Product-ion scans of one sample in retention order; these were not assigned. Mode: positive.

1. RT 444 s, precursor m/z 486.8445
        m/e  norm. int.
   478.3380          85
   476.3617          41
   475.8531          75
   373.2158          61
   362.2226          41
   276.1629          47
   254.1449          50
   232.1303          54
   188.1042          99
   177.1141          63
   166.0890          53
   133.0844         100
   111.0708          37
    89.0581          95

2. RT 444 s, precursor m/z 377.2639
        m/e  norm. int.
   377.2656         100
   375.2604           5
   331.8297           6
   167.0654           8
   125.0221          10
    90.0651          13
    89.0605           5
    85.1001           7

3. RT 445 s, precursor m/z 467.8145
        m/e  norm. int.
   467.8104         100
   456.8091          12
   351.7056          10
   351.1928          15
   329.1812          13
   277.0679          10
   254.1424          14
   239.1469          17
   177.1224          13
   166.0873          18
   133.0838          28
   124.0783          10
    89.0595          31
    85.1080          10

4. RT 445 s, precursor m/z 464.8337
        m/e  norm. int.
   464.8337          33
   463.1460          18
   456.8215          42
   456.3208          36
   454.3344          18
   353.2130          22
   351.2004          67
   254.1514          27
   239.1505          17
   232.1279          25
   210.1145          54
   166.0872          44
   133.0849          31
    89.0599         100

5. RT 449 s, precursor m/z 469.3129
        m/e  norm. int.
   469.3147         100
   467.5393          25
   467.3080          29
   466.5340          12
   465.1981          12
   449.3822          11
   445.8949           8
   430.3827           8
   370.1745          10
   353.2293          11
   347.2135           8
   258.2493           8
   183.1549           8
   137.0876           9

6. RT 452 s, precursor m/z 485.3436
        m/e  norm. int.
   485.3390         100
   483.2715           7
   482.7483          10
   482.3745           6
   467.3589           6
   428.3146           8
   342.7847          10
   313.2690           6
   210.1088           9
   193.1953           6
   155.0305           8
   151.1477           7
   121.0999           6
    81.0687          10

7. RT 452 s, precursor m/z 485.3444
        m/e  norm. int.
   485.3391         100
   483.3471           4
   483.0001           7
   465.4207           8
   457.3714           5
   457.1581           5
   446.7135           4
   424.2575           4
   399.2715           6
   369.7943           5
   291.2153           5
   283.1786           6
   223.0561           7
   155.0565           6

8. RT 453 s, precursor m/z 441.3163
        m/e  norm. int.
   441.3158         100
   439.3381           5
   439.2968           4
   431.2633          10
   357.1684           4
   351.1935           4
   261.1718           5
   239.1407           6
   205.1936           4
   179.1793           5
   156.1095           4
   121.0991           7
    87.0432           6
    83.0824           6

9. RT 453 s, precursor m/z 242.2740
        m/e  norm. int.
   205.1884          32
   166.9791          53
   159.0406          41
   123.1183          54
    95.0838          83
    85.1012         100
    83.0830          58

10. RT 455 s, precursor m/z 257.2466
        m/e  norm. int.
   257.2448         100
   205.1769          11
   182.1610           9
   177.1104          10
   164.2024          10
   153.1644           8
   153.1285           9
   131.1049          17
   125.0950          15
   103.0743           9
    95.0843          11
    89.0603          11
    85.1020          12
    81.0690           8

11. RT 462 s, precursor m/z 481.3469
        m/e  norm. int.
   481.3493         100
   479.3353           4
   474.0639           2
   441.7307           2
   411.8571           4
   379.2174           3
   358.3332           2
   284.2704           3
   198.9492           3
   180.1006           4
   169.0461           2
   136.0860           2
   133.1004           3
   133.0824           3

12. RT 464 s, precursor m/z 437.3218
        m/e  norm. int.
   437.3208         100
   423.2481           8
   419.3745           6
   379.2459           7
   342.3114           7
   321.2908           6
   287.2187           7
   249.0853           7
   242.0659           9
   227.1978           9
   197.0117           5
   156.8895          10
   116.9916           7
    98.9820          78

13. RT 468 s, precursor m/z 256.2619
        m/e  norm. int.
   256.2600         100
   246.8784           8
   239.1429          11
   230.1323           9
   227.2748           9
   133.0870           7
    85.0872           7
    84.0814           7
    83.0874           5

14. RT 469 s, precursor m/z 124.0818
        m/e  norm. int.
    83.0604         100

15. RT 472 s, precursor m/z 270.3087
        m/e  norm. int.
   270.3117         100
   254.0438           5
   225.1043           9
   207.0057           7

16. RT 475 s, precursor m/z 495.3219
        m/e  norm. int.
   495.3236         100
   360.1007           4
   353.2139           3
   312.2982           4
   311.2946          61
   272.2020           4
   248.2422           4
   243.1590           5
   166.0874           4
   155.0981           4
   133.0825           5
   125.1337           4
    98.9849           9
    95.0852           3

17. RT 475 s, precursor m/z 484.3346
        m/e  norm. int.
   481.5282          23
   481.2683          35
   464.4051          22
   423.2053          18
   377.2098          21
   331.1310          12
   315.1620          20
   312.3016          57
   311.2918         100
   303.2637          23
   243.1644          23
   184.8801          16
   179.1780          17
   162.9080          18

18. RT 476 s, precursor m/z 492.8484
        m/e  norm. int.
   436.8766          47
   422.3680          44
   421.2444          45
   419.3071          44
   343.2439          49
   330.2310          44
   312.2957          48
   311.2892         100
   248.0988          49
   177.1108          41
   155.0136          47
    97.1000          41
    87.0422          53
    85.1045          51

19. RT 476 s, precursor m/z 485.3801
        m/e  norm. int.
   485.3787         100
   483.3430           8
   470.3795           8
   429.9256           7
   313.2576           6
   312.3099          12
   311.2939          23
   290.9818           8
   214.1424           6
   185.1853           6
   163.9049           6
   151.1460           8
   138.1347           7
   131.0886           8

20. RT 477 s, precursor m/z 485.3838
        m/e  norm. int.
   469.4164          34
   467.3861          24
   467.2701          34
   422.1352          39
   421.3495          29
   312.2944          72
   311.2975         100
   311.2024          22
   267.2568          25
   214.1514          34
   198.9730          32
   166.0870          44
   101.0700          44
    87.0449          25

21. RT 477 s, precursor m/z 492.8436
        m/e  norm. int.
   463.9691          40
   377.2016          31
   353.3147          40
   312.2835          42
   311.2960          90
   296.1202          29
   283.1690          38
   272.2047         100
   267.2679          44
   175.0969          35
   161.1279          44
   133.0758          38
    98.9838          42
    95.0878          49

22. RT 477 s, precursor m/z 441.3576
        m/e  norm. int.
   439.5052         100
   438.5049          95
   438.4067          37
   405.2112          42
   388.1483          54
   370.1591          42
   345.8065          32
   275.8969          53
   252.2286          42
   231.1412          35
   203.1308          40
   143.0859          51
   130.9420          67
    96.0927          91

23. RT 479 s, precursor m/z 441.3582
        m/e  norm. int.
   441.3522         100
   439.4914          16
   439.2327          15
   423.2930           6
   399.0118          12
   396.2986           7
   379.2074           9
   358.1310           8
   254.2492           7
   238.9576          12
   194.9999           6
   183.1613           6
   177.1641           7
    87.0427           6

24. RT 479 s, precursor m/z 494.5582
        m/e  norm. int.
   494.5644         100
   484.2316           3
   478.3885           6
   473.2185           4
   445.2594           3
   379.2397           3
   377.2150           5
   313.3040           3
   311.2871           6
   270.3161           4
   261.2577           3
   233.2223           4
   223.1716           5
    98.9842           9

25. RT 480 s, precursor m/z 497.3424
        m/e  norm. int.
   497.3446         100
   495.8159          11
   495.5697          49
   495.3470           8
   495.3229           8
   495.2656           5
   494.5654          79
   494.4854           4
   377.1779           6
   313.2895           4
   256.2955           5
   217.0957           5
   214.1476           4
   153.1024           8

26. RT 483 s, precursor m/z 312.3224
        m/e  norm. int.
   312.3254         100
   310.3024           7
   184.8913           4
   121.1036           6
   105.8860           8
    97.0991           6
    88.0762           7
    79.9436           5

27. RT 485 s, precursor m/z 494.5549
        m/e  norm. int.
   492.5278          24
   475.3598          22
   435.3558          24
   434.3393          35
   433.2964          18
   311.2918         100
   284.2584          17
   283.2563          26
   260.2437          17
   231.0853          20
   167.9545          20
   128.9324          19
   125.0927          22
    98.9834          21

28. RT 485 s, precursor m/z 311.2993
        m/e  norm. int.
   309.3217          75
   275.1972          81
   275.0980          44
   271.2822          58
   270.3105          67
   268.3077          75
   264.8533         100
   262.0392          56
   206.8917          61
   186.1872          94
   123.1186          97
    88.0743          81

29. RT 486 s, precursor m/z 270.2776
        m/e  norm. int.
   270.2746         100
   214.1251           7
   213.1292           6
   125.1375           5
    88.0736           7
    85.0983           8

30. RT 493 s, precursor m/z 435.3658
        m/e  norm. int.
   433.3113           8
   417.3588           4
   311.2888          28
   273.0784           5
   239.1456           5
   229.0015           6
   196.9704           8
   195.9981           4
   195.0073           4
   178.9956           4
   178.9605           5
   116.9921          15
   110.0619           5
    98.9847         100

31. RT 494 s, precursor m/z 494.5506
        m/e  norm. int.
   492.5444          17
   435.3788          21
   355.1029          16
   305.1540          17
   302.8301          19
   273.2152          15
   270.3100          16
   267.1741          15
   189.1693          26
   175.1508          27
   153.9400          30
    98.9837         100
    87.0451          26
    81.0704          21

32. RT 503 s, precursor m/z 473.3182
        m/e  norm. int.
   473.3206          72
   471.3266          24
   418.2550          15
   417.2535          50
   372.4232           5
   363.2268           5
   363.1893           5
   362.1973          30
   361.1909         100
   306.1272          11
   305.1284          57
   250.0732           8
   249.0671          53
    98.9811           8

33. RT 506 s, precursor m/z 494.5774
        m/e  norm. int.
   492.5042          69
   492.2834          64
   491.5508          50
   436.2433          64
   407.8169          50
   340.1498          69
   325.3063          50
   283.1677          71
   242.2888          50
   233.1886          81
   229.0176          81
   117.0921          88
    98.9806         100
    85.1019          57

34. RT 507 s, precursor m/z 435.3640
        m/e  norm. int.
   433.3068          12
   417.3584           2
   267.1726           8
   213.0040           2
   197.0017           3
   119.0913           3
   116.9931          14
   100.9927           2
    98.9836         100

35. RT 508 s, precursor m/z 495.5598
        m/e  norm. int.
   495.5672         100
   493.5452           9
   464.8165           5
   451.2357           7
   393.6946           5
   339.3139           6
   310.3122           9
   230.1887           6
   183.8867          11
   173.8038           7
   173.1480           6
   116.9949          10
    98.9832          35
    89.0609           6

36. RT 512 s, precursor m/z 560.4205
        m/e  norm. int.
   558.4573          43
   557.4430         100
   557.3654          22
   546.5027          18
   356.9582          14
   309.1802          13
   261.2245          16
   202.1432          14
   183.0143          12
   149.0929          12
   117.0889          26
   115.0780          25
   108.0861          14
    99.1194          14

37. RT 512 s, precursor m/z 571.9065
        m/e  norm. int.
   569.4830           8
   569.3996         100
   569.3350           8
   557.4523          21
   369.2629           7
   243.1758           8
   243.1542           7
   233.1746          11
   231.2126           7
   213.8190           7
   174.1010           7
   117.0903           7
   115.1091           7
    87.0437           8

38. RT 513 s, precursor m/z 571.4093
        m/e  norm. int.
   569.4055         100
   568.5681           9
   557.4510          29
   553.4534           9
   517.4332           9
   231.1910          13
   214.1555           9
   175.1320           9
   173.1532          28
   161.1283          12
   137.1069           8
   117.0892           9
   115.1099          49
    81.0322          11

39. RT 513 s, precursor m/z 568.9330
        m/e  norm. int.
   565.3306          45
   369.2654          81
   327.0131          48
   310.3076         100
   243.1797          69
   237.1884          42
   196.8855          49
   187.1233          49
   175.1468          52
   173.1583          85
   135.1141          47
   117.0896          61
   115.1112          56
    81.0304          51

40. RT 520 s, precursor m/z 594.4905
        m/e  norm. int.
   594.4945          24
   577.4813          16
   559.5062           7
   340.3317          35
   339.3266         100
   327.3472           7
   311.3098          11
   310.3071          31
   214.1443          10
   175.1346           6
   117.0909           7
    99.0784          10
    86.0596          15
    81.0320           8

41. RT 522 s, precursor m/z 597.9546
        m/e  norm. int.
   595.4230          50
   594.5944          57
   573.3612          49
   562.5049          48
   340.3107          53
   339.3211          64
   289.2450          47
   281.2474          57
   245.1349          61
   244.1590          42
   233.1700          56
   117.0931         100
    87.0425          98
    81.0285          50

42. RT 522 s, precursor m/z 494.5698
        m/e  norm. int.
   494.5663         100
   476.3065           2
   438.2455           3
   435.3592           2
   309.2031           3
   284.8122           4
   267.1804           3
   187.0402           3
   155.0068           3
   151.1525           2
   116.9953           2
   115.0749           3
    98.9820          12
    75.0432           2

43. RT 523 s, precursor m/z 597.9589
        m/e  norm. int.
   339.3254          47
   293.2507          29
   266.1835          33
   265.0792          37
   231.1927          79
   214.1566          39
   174.1510          36
   172.0915          30
   159.1468          31
   155.1411          52
   133.0819          37
   115.1092          52
    87.0431         100
    81.0318          47

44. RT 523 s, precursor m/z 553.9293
        m/e  norm. int.
   552.3571          59
   551.6376          79
   551.3399          61
   340.3232          64
   339.3226         100
   314.2699          53
   299.3290          58
   285.0046          52
   282.2772          85
   206.1307          61
   137.1302          56
    99.1176          77
    89.0483          53
    87.0412          82

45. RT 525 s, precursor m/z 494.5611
        m/e  norm. int.
   494.5680         100
   492.5501           3
   435.3601           3
   404.1871           2
   377.2188           2
   283.1733           2
   271.3066           2
   270.3096           2
   267.1521           2
   226.1220           2
   198.2353           2
   171.0012           2
   157.0560           2
    98.9826          12

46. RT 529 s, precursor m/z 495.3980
        m/e  norm. int.
   495.3989           6
   493.5241           7
   477.4129           6
   445.9821           6
   435.3560          17
   435.2428           6
   393.3036           6
   353.2658           6
   267.1712          21
   267.1046           7
   187.0357           8
   133.0866           8
   116.9896          14
    98.9833         100

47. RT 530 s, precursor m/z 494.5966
        m/e  norm. int.
   492.4639           7
   435.3563          17
   397.8759          11
   395.4179           7
   358.1669          10
   267.1697          13
   233.1483           7
   203.1323           7
   155.0079           9
   143.0706          12
   116.9840           7
   111.9940          11
    99.9861           7
    98.9835         100

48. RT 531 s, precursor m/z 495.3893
        m/e  norm. int.
   493.2229           5
   492.4509           5
   436.3559           6
   435.3566          14
   387.3893           7
   307.2181           6
   281.2939           4
   267.1668           6
   235.1697           4
   157.1030           5
   121.0139           5
   116.9937          12
    98.9837         100
    89.0600           8

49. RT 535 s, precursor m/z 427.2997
        m/e  norm. int.
   427.3042         100
   424.4489           6
   402.7490           7
   359.0209           5
   346.2022          10
   311.1959           8
   284.8093           6
   277.2830           6
   275.2693           6
   220.1749           7
   161.0914           7
   156.1020           5
   115.1149          13
    90.9739          12

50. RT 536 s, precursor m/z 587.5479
        m/e  norm. int.
   587.5441         100
   586.0457          13
   505.3877           5
   321.1147           6
   233.1821           4
   199.1573           4
   180.1198           4
   179.0641           4
   175.1307           7
   157.0992           4
   154.1191          11
   132.9853           5
    87.0417           4
    81.0727           5

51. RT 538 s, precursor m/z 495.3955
        m/e  norm. int.
   493.2464           3
   493.1179           2
   457.3391           3
   437.3592           3
   436.3567           7
   435.3628          18
   433.2552           3
   373.9574           3
   268.1788           4
   267.1714          18
   242.2803           3
   116.9961          12
    98.9838         100
    87.0417           3

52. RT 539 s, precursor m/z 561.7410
        m/e  norm. int.
   559.4778          12
   559.3827          10
   327.3348          12
   311.3199           4
   310.3094          86
   309.3237          21
   299.3054          12
   283.2843           7
   282.2788         100
   281.2935          12
   215.1467           5
   124.0861           9
   117.0912           4
    87.0450           3

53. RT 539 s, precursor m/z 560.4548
        m/e  norm. int.
   515.3182           8
   485.9170           9
   447.3548           8
   327.3362          10
   311.3098          11
   310.3129         100
   303.2074           8
   282.2757          58
   233.1756           8
   124.0858          35
   124.0402           8
   117.0900          12
    87.0517           8
    81.0275          12

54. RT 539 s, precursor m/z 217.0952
        m/e  norm. int.
   202.1178          31
   199.1285          51
   181.1529          47
   157.0300          35
   156.1697          69
   114.0803         100
    80.9464          57

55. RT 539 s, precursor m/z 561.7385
        m/e  norm. int.
   559.4739           6
   559.3820          18
   447.3592           4
   327.3337          24
   311.3120          11
   310.3100          96
   309.3235          11
   299.3044          17
   283.2856          14
   282.2785         100
   281.2928          13
   264.2716           5
   124.0881          12
    87.0457           4

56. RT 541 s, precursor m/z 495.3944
        m/e  norm. int.
   476.1639           4
   468.4458           3
   457.3492          10
   436.3540           7
   435.3585          30
   375.2524           4
   332.0855           4
   321.0671           3
   267.1718          24
   116.9972           5
    99.0802           4
    98.9844         100
    87.0461           3
    85.0989           4

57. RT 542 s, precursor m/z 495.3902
        m/e  norm. int.
   493.5347           4
   492.5516           2
   457.3398           5
   447.2418           3
   436.3660           6
   435.3619          19
   268.1717           4
   267.1696          15
   123.0976           2
   116.9931          10
   101.0595           3
    99.1121           3
    98.9839         100
    81.0710           3

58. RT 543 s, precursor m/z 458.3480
        m/e  norm. int.
   455.3388          72
   423.3660          58
   411.2624          61
   380.2419          83
   337.2024          50
   315.2017          75
   310.8335          44
   288.0338          86
   281.2097          61
   265.2130          72
   265.0823         100
   131.0317          58

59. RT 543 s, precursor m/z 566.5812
        m/e  norm. int.
   328.3457           3
   327.3366          16
   312.3156           6
   311.3124          24
   310.3096         100
   310.2576           2
   309.3265          15
   300.3083           4
   299.3075          21
   283.2812          16
   282.2786          90
   281.2948          19

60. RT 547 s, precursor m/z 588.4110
        m/e  norm. int.
   586.0336          55
   585.3960          67
   571.0633          48
   531.2391          69
   458.3531          45
   364.2409          48
   322.7416          48
   303.2189          79
   292.1552          51
   247.8266          44
   247.1705          47
   228.8197          67
   154.1229          69
    81.0297         100

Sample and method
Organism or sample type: Homo sapiens
MS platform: maXis
Study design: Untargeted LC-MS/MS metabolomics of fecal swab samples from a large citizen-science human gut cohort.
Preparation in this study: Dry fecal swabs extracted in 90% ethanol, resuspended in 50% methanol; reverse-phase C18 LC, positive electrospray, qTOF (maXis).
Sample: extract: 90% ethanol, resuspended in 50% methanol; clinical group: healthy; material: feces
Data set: AmericanGut3K dataset
Tags: Fecal
